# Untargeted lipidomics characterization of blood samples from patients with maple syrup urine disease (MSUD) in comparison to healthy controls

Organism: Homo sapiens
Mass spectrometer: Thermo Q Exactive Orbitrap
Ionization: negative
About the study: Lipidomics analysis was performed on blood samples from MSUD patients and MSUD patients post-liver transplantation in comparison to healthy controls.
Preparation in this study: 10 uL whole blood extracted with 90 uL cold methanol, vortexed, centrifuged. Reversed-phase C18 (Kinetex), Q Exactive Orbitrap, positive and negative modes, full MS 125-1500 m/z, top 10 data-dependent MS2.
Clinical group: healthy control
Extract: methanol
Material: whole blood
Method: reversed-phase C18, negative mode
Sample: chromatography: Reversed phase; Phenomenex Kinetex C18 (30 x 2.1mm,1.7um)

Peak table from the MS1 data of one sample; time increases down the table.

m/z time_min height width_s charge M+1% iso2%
431.317 1.04 1.3e4 6 - - -
206.129 1.04 7.6e3 4 - - -
225.115 1.04 6.6e3 8 - - -
158.071 1.05 7.7e3 5 - - -
241.181 1.06 6.2e4 6 1 15 -
453.323 1.06 4.0e4 6 - - -
237.149 1.06 2.9e4 5 - - -
251.115 1.06 9.4e3 6 - - -
255.247 1.07 1.0e4 6 - - -
297.125 1.07 7.1e3 4 - - -
570.342 1.08 3.8e4 6 1 36 -
237.975 1.08 8.9e3 8 - - -
271.941 1.08 8.7e3 25 - - -
255.222 1.08 8.2e3 5 - - -
181.009 1.08 7.2e3 4 - - -
319.008 1.08 6.5e3 4 - - -
249.150 1.09 9.5e3 5 - - -
214.153 1.09 8.6e3 7 - - -
161.893 1.09 6.8e3 9 - - -
137.023 1.09 6.5e3 4 - - -
182.921 1.10 6.5e3 5 - - -
209.154 1.10 6.5e3 3 - - -
131.035 1.10 7.9e3 4 - - -
180.066 1.10 7.8e3 13 - - -
445.187 1.10 7.2e3 5 - - -
325.185 1.10 7.0e3 3 - - -
202.987 1.10 6.3e3 7 - - -
166.050 1.10 6.2e3 6 - - -
177.967 1.10 5.8e3 4 - - -
391.286 1.11 1.4e5 4 1 28 6
255.246 1.11 1.1e4 4 - - -
310.177 1.11 7.8e3 7 - - -
174.076 1.12 5.5e3 4 - - -
282.146 1.13 6.7e3 5 - - -
158.089 1.13 6.4e3 5 - - -
187.009 1.14 2.1e4 89 - - -
443.280 1.14 9.1e3 2 - - -
325.239 1.14 8.9e3 8 - - -
237.124 1.14 8.6e3 11 - - -
201.021 1.14 8.0e3 10 - - -
